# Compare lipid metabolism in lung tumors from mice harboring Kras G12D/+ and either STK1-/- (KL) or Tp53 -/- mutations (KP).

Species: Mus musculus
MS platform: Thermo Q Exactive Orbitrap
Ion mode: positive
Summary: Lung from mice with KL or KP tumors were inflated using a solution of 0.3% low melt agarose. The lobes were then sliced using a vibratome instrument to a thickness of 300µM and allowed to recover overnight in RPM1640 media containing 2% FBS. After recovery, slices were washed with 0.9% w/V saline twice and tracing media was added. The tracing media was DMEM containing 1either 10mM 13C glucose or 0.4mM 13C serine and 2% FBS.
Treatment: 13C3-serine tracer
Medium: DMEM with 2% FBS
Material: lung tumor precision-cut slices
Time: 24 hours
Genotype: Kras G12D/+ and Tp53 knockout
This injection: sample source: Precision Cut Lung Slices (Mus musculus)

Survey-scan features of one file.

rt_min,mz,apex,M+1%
12.78,623.503,1.7e6,57
12.78,1492.161,1.1e6,-
12.78,816.587,9.1e5,-
12.78,941.699,8.2e5,67
12.78,687.629,7.9e5,-
12.78,925.804,7.7e5,-
12.79,641.513,3.5e6,49
12.79,541.483,3.3e6,40
12.79,1482.120,2.2e6,-
12.79,563.464,2.1e6,43
12.79,1534.212,1.8e6,-
12.79,911.825,1.5e6,-
12.79,1591.185,1.3e6,-
12.79,853.804,1.2e6,-
12.79,1536.221,9.7e5,-
12.79,977.835,8.2e5,-
12.79,587.540,6.5e5,-
12.79,581.599,7.4e6,39
12.79,599.610,6.5e6,45
12.79,782.650,2.2e6,46
12.79,814.691,1.1e6,-
12.79,596.525,7.8e5,-
12.79,1484.138,7.2e5,-
12.79,598.603,6.8e5,-
12.80,716.595,1.2e6,-
12.80,879.819,9.8e5,-
12.80,958.872,7.4e5,-
12.80,580.593,7.1e5,-
12.80,1547.247,7.0e5,-
12.80,561.488,6.9e5,-
12.80,639.495,6.4e5,-
12.81,1540.165,3.7e6,92
12.81,884.760,1.3e6,-
12.81,807.635,9.9e5,53
12.81,1592.193,6.7e5,-
12.82,1550.209,7.5e6,88
12.82,1498.120,4.4e6,87
12.82,1584.233,2.9e6,131
12.82,735.608,2.5e6,26
12.82,1518.176,1.6e6,-
12.82,1483.128,1.3e6,-
12.82,1508.161,1.1e6,90
12.83,617.513,3.6e6,40
12.83,1474.118,1.7e6,91
12.83,815.695,1.0e6,-
12.83,851.788,6.8e5,-
12.84,1542.182,4.5e6,77
12.84,697.365,3.4e6,31
12.84,850.632,1.5e6,-
12.84,613.555,1.3e6,-
12.84,1611.249,9.8e5,-
12.85,734.605,5.0e6,-
12.85,1522.177,2.1e6,93
12.85,826.572,8.4e5,-
12.85,1519.185,8.3e5,-
12.86,1534.177,7.2e6,108
12.86,574.555,2.9e6,28
12.86,1524.134,1.7e6,96
12.86,1575.269,1.3e6,-
12.86,840.574,7.1e5,-
12.86,1515.116,6.8e5,-
12.86,1560.232,2.9e6,78
12.86,1566.182,1.4e6,82
12.86,792.661,1.1e6,-
12.86,1598.210,8.5e5,-
12.87,592.566,1.9e6,62
12.87,1584.189,1.6e6,124
12.87,1563.220,1.4e6,-
12.87,759.609,1.1e6,-
12.87,1610.248,9.6e5,-
12.87,758.650,8.9e5,-
12.87,759.653,8.5e5,-
12.88,766.610,6.2e6,48
12.88,1626.240,3.8e6,91
12.88,790.654,3.3e6,-
12.88,1573.261,2.5e6,81
12.88,1542.142,2.3e6,99
12.88,818.566,1.6e6,-
12.88,605.524,1.0e6,-
12.88,1554.224,8.8e5,-
12.88,846.600,7.7e5,-
12.88,861.617,6.9e5,-
12.88,1110.787,6.5e5,-
12.88,646.613,6.5e5,-
12.89,769.621,5.8e6,43
12.89,1557.231,5.3e6,103
12.89,1649.294,2.1e6,-
12.89,1565.232,1.8e6,106
12.89,1651.301,1.5e6,-
12.89,1580.235,7.0e5,-
12.89,1583.282,6.8e5,-
12.90,716.558,6.2e6,-
12.90,805.680,1.9e6,54
12.90,655.566,1.2e6,-
12.90,1551.152,9.0e5,-
12.90,830.647,8.0e5,-
12.91,791.657,2.1e6,-
12.91,758.605,1.9e6,-
12.91,1607.243,1.9e6,104
12.91,1545.231,9.8e5,-
12.91,948.725,8.5e5,-
12.91,628.603,7.7e5,-
12.91,725.567,6.4e5,-
12.92,1622.330,6.1e6,108
12.92,708.556,2.3e6,64
12.92,1356.910,1.4e6,74
12.92,1587.207,7.5e5,-
12.93,802.677,3.0e6,51
12.93,717.562,2.7e6,-
12.93,1650.298,1.9e6,-
12.93,656.569,7.1e5,-
12.93,1564.225,1.4e6,-
12.93,860.613,1.1e6,-
12.94,569.569,4.9e6,-
12.94,946.718,2.9e6,71
12.94,1546.235,8.0e5,69
12.95,568.566,7.0e6,-
12.95,567.498,4.1e6,33
12.95,1340.885,3.8e6,60
12.95,767.577,2.7e6,-
12.95,785.588,1.2e6,-
12.96,570.573,5.5e6,32
12.96,849.628,1.1e6,-
12.96,1136.803,9.4e5,81
12.96,834.704,8.9e5,-
12.97,862.632,4.6e6,54
12.97,760.621,2.3e6,-
12.97,742.610,8.6e5,-
12.97,612.592,7.4e5,-
12.97,858.754,7.0e5,-
12.98,1339.882,5.6e6,-
12.98,589.480,2.8e6,32
12.98,820.584,1.9e6,56
12.98,938.662,9.1e5,-
12.99,972.735,5.2e6,68
12.99,1021.805,2.4e6,-
12.99,666.639,2.0e6,55
12.99,983.873,1.2e6,-
12.99,1625.293,7.3e5,-
12.99,1361.864,6.6e5,-
12.99,770.651,6.3e5,-
13.00,600.571,3.0e6,41
13.00,953.835,8.9e5,-
13.00,512.197,6.7e5,-
13.00,696.656,6.4e5,-
13.00,757.707,6.2e6,51
13.00,640.602,4.3e6,41
13.00,618.582,4.0e6,51
13.00,663.496,3.9e6,59
13.00,851.709,1.5e6,71
13.00,761.625,1.1e6,-
13.00,790.575,1.0e6,71
13.00,945.773,9.1e5,-
13.00,775.594,7.7e5,-
13.00,954.723,7.3e5,-
13.01,623.503,5.2e6,45
13.01,616.530,4.1e6,44
13.01,836.614,4.0e6,-
13.01,1020.801,3.4e6,-
13.01,910.822,2.4e6,-
13.01,826.632,2.0e6,59
13.01,696.614,1.3e6,33
13.01,1022.808,1.2e6,-
13.01,810.745,6.7e5,-
13.02,811.606,4.4e6,-
13.02,914.664,3.9e6,72
13.02,975.740,1.6e6,-
13.02,962.791,1.4e6,46
13.02,804.625,1.2e6,-
13.02,810.637,8.9e5,-
13.02,1603.245,8.6e5,-
13.02,1626.296,8.4e5,-
13.02,868.604,7.7e5,-
13.02,890.816,6.8e5,-
13.02,704.577,6.5e5,-
13.02,631.566,6.2e5,-
13.03,978.848,2.8e6,-
13.03,580.566,1.1e6,-
13.03,928.734,6.9e5,-
13.03,740.556,6.3e5,-
13.04,846.621,5.5e6,54
13.04,864.707,4.5e6,-
13.04,812.543,2.9e6,-
13.04,846.600,1.8e6,52
13.04,562.555,1.5e6,-
13.04,788.544,1.4e6,-
13.04,800.643,1.4e6,-
13.04,1000.833,1.4e6,-
13.04,866.714,9.7e5,-
13.04,837.547,9.5e5,-
13.04,796.665,8.3e5,-
13.04,818.589,8.1e5,-
13.04,577.519,6.9e5,-
13.04,764.522,6.9e5,-
13.04,793.593,6.5e5,-
13.04,1628.255,6.3e5,114
13.05,888.647,3.2e6,49
13.05,873.640,2.0e6,-
13.05,778.622,1.3e6,-
13.05,976.744,1.2e6,54
13.05,876.712,9.1e5,-
13.05,938.852,8.7e5,-
13.05,975.821,8.5e5,-
13.05,840.574,7.9e5,-
13.05,1548.193,7.5e5,-
13.05,805.630,7.0e5,-
13.06,694.649,4.5e6,54
13.06,837.618,2.4e6,-
13.06,976.833,2.3e6,-
13.06,934.822,1.7e6,-
13.06,801.675,6.2e6,-
13.06,848.652,2.9e6,51
13.06,942.702,1.7e6,-
13.06,743.577,8.5e5,-
13.07,703.574,1.6e6,-
13.07,912.803,1.6e6,-
13.07,645.557,1.1e6,-
13.07,1031.883,7.9e5,-
13.08,977.836,1.5e6,-
13.08,875.710,1.4e6,-
13.08,848.628,9.9e5,-
13.08,644.533,7.9e5,-
13.08,933.809,6.2e5,-
13.09,758.221,4.4e6,64
13.09,865.710,2.6e6,-
13.09,689.644,1.8e6,47
13.09,981.866,1.4e6,-
13.09,984.875,8.5e5,-
13.09,897.640,7.8e5,-
13.09,752.676,6.7e5,-
13.10,756.591,5.9e6,45
13.10,956.864,4.5e6,-
13.10,777.619,4.4e6,-
13.10,804.590,4.0e6,54
13.10,872.637,3.4e6,-
13.10,655.469,1.4e6,-
13.10,950.780,1.1e6,87
13.10,1001.836,9.9e5,-
13.10,829.747,9.0e5,-
13.10,917.836,6.9e5,-
13.11,768.589,3.5e6,-
13.11,941.699,3.0e6,-
13.11,958.871,1.4e6,-
13.11,531.462,1.0e6,-
13.11,815.553,8.6e5,-
13.11,839.553,8.5e5,-
13.12,810.682,5.7e6,-
13.12,572.525,3.1e6,50
13.12,780.625,1.6e6,-
13.12,756.553,1.1e6,-
13.12,878.684,1.1e6,42
13.12,935.826,9.9e5,95
13.12,650.635,7.0e5,-
13.13,812.687,3.0e6,-
13.13,813.547,1.5e6,-
13.13,668.533,1.0e6,-
13.13,982.870,9.2e5,-
13.13,989.930,8.6e5,-
13.13,934.689,8.0e5,75
13.13,622.540,6.9e5,-
13.13,537.488,6.6e6,34
13.13,800.608,7.6e5,-
13.13,829.678,7.3e5,-
13.13,786.637,6.5e5,-
13.13,592.530,6.4e5,-
13.14,798.601,4.9e6,-
13.14,666.579,3.4e6,46
13.14,769.592,1.9e6,-
13.14,689.511,1.9e6,46
13.14,854.707,1.6e6,62
13.14,649.519,1.2e6,48
13.14,648.628,7.6e5,60
13.14,695.601,6.9e5,-
13.15,706.575,3.3e6,42
13.15,782.596,3.3e6,-
13.15,667.529,2.7e6,-
13.15,631.470,1.8e6,39
13.15,948.734,1.3e6,83
13.15,913.805,1.3e6,-
13.15,1193.825,9.3e5,-
13.15,810.636,7.8e5,-
13.16,857.711,2.4e6,48
13.16,796.739,1.1e6,-
13.16,1030.878,1.0e6,-
13.16,699.553,6.8e5,-
13.16,884.769,6.3e5,-
13.17,764.676,2.0e6,56
13.17,694.598,1.4e6,-
13.19,902.758,2.3e6,-
13.19,976.759,1.4e6,42
13.19,828.744,1.2e6,-
13.19,821.650,1.2e6,-
13.19,1177.830,1.0e6,81
13.19,931.850,9.2e5,-
13.20,1122.773,1.9e6,71
13.20,980.863,1.8e6,-
13.20,818.700,1.5e6,-
13.20,1004.863,1.4e6,78
13.20,793.570,1.3e6,-
13.20,879.667,8.0e5,-
13.20,890.810,7.2e5,-
13.20,782.602,6.8e6,-
13.20,910.690,2.0e6,52
13.20,872.616,2.0e6,75
13.20,852.743,6.6e5,-
13.21,914.663,5.7e6,52
13.21,589.555,1.4e6,45
13.21,903.762,1.4e6,59
13.21,974.750,1.3e6,81
13.21,1460.142,1.2e6,91
13.21,1543.251,7.3e5,99
13.21,1342.900,6.9e5,-
13.21,906.791,6.3e5,-
13.22,1028.864,1.3e6,-
13.22,988.927,1.2e6,-
13.22,878.663,9.5e5,-
13.22,860.806,8.5e5,-
13.22,797.742,6.6e5,-
13.22,1073.897,6.3e5,-
13.23,802.572,2.0e6,49
13.23,960.735,1.5e6,-
13.23,807.610,1.4e6,-
13.23,1510.157,1.2e6,90
13.23,618.546,1.1e6,-
13.23,693.628,7.8e5,-
13.24,940.832,1.4e6,-
13.24,695.573,1.2e6,51
13.25,710.572,4.0e6,54
13.25,625.519,3.8e6,38
13.25,665.511,2.5e6,42
13.25,620.597,1.8e6,61
13.25,673.591,1.2e6,-
13.26,698.254,2.9e6,66
13.26,806.603,2.2e6,-
13.26,1098.772,6.3e5,-
13.27,666.545,1.1e6,-
13.27,961.880,9.6e5,-
13.27,961.737,8.3e5,-
13.27,819.694,7.8e5,-
13.27,954.848,7.2e6,66
13.27,882.791,5.0e6,62
13.27,912.837,3.4e6,-
13.27,806.647,3.3e6,75
13.27,1276.353,3.3e6,109
13.27,775.667,2.7e6,48
13.27,959.874,2.4e6,-
13.27,604.602,2.3e6,53
13.27,598.540,2.3e6,49
13.27,1136.803,2.2e6,79
13.27,563.503,2.1e6,-
13.27,622.614,1.5e6,60
13.27,820.739,1.5e6,61
13.27,626.572,1.1e6,-
13.27,606.609,1.1e6,-
13.27,608.527,1.1e6,-
13.27,914.845,9.1e5,-
13.27,899.655,8.3e5,-
13.27,886.822,7.9e5,-
13.27,998.808,7.1e5,-
13.27,602.565,6.6e5,-
13.28,641.511,2.6e6,43
13.28,616.529,2.3e6,46
13.28,846.637,1.7e6,-
13.28,941.835,1.1e6,-
13.28,1029.867,1.0e6,-
13.28,877.724,7.7e5,85
13.28,938.793,7.3e5,-
13.28,879.820,7.1e5,-
13.28,591.571,6.3e5,-
13.29,619.529,3.8e6,42
13.29,745.622,1.3e6,54
13.29,614.587,1.0e6,-
13.29,762.528,6.4e5,-
13.30,682.634,1.0e6,67
13.30,564.506,9.0e5,-
13.30,1517.237,7.1e5,-
13.31,632.597,1.4e6,47
13.31,898.653,1.4e6,-
13.31,540.534,1.1e6,-
13.31,847.641,8.0e5,-
13.32,686.571,5.3e6,54
13.32,718.610,4.5e6,51
13.32,850.668,3.0e6,59
13.32,1074.773,1.4e6,65
13.32,828.646,1.1e6,71
13.32,669.544,9.5e5,-
13.32,1577.340,8.2e5,-
13.33,1574.329,2.2e6,114
13.33,896.638,1.2e6,-
13.33,650.635,7.5e5,-
13.33,903.733,6.3e5,-
13.34,801.685,2.8e6,58
13.34,832.663,2.0e6,50
13.34,918.703,9.7e5,-
13.34,1596.282,7.0e5,-
13.34,630.618,2.9e6,47
13.35,648.629,2.2e6,38
13.35,1587.314,9.7e5,82
13.35,1545.262,7.1e5,-
13.35,1543.251,7.0e5,-
